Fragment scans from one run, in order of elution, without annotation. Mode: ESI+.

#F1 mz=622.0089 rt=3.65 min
strong (>30%): 103.0393 177.1104 221.1361 228.9155 287.9485 313.1443 331.9545 497.2769 615.3232 620.4213

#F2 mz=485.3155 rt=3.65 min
strong (>30%): 87.0457 103.0753 133.0856 161.1157 165.0719 221.1371 243.1960 267.1880 314.1510 371.1866

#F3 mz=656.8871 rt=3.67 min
strong (>30%): 89.0591 133.0845 134.0880 175.0993 177.1124 243.1497 380.7134 653.3610
medium (5-30%): 221.1365 654.3269

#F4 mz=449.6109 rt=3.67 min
strong (>30%): 89.0584 133.0875 353.2068
medium (5-30%): 90.0619 162.0914 177.1079 232.1334 235.1172 252.1699 270.1818

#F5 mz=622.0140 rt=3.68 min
strong (>30%): 89.0595 139.0484 144.0748 187.1110 193.0468 205.1498 267.9430 284.1868 351.9620 540.0036

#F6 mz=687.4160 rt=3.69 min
strong (>30%): 133.0836 134.0880 177.1125 621.8170 629.2768 657.3950 678.9263 679.4174 681.3906
medium (5-30%): 435.0432

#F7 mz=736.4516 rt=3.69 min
strong (>30%): 89.0583 184.1061 248.1057 283.1532 291.1608 366.1057 391.0613 427.0600 477.2020 497.2844

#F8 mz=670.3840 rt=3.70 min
strong (>30%): 87.0427 133.0865 177.1125 221.1361 622.0320 668.3591
medium (5-30%): 89.0567 147.0478 412.2148 667.9019

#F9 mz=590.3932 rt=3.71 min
strong (>30%): 87.0446 89.0605 133.0874 144.0760 175.0957 191.1626 233.0664 287.1252 373.2074 547.3220

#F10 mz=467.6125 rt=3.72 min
strong (>30%): 89.0583 124.0766 133.0860 177.1117 221.1415
medium (5-30%): 103.0387 166.0877 243.1575 261.1235 309.1838

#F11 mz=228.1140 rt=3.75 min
strong (>30%): 115.0747 212.1620

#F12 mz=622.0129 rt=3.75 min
strong (>30%): 194.9213 250.9945 265.1147 291.1199 351.9554 383.1893 413.9695 455.9792 583.5636 618.4593

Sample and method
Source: Homo sapiens
Instrument: maXis
Preparation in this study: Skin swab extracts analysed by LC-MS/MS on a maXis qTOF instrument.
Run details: material: skin swab extract
Title: skin swabs
MassIVE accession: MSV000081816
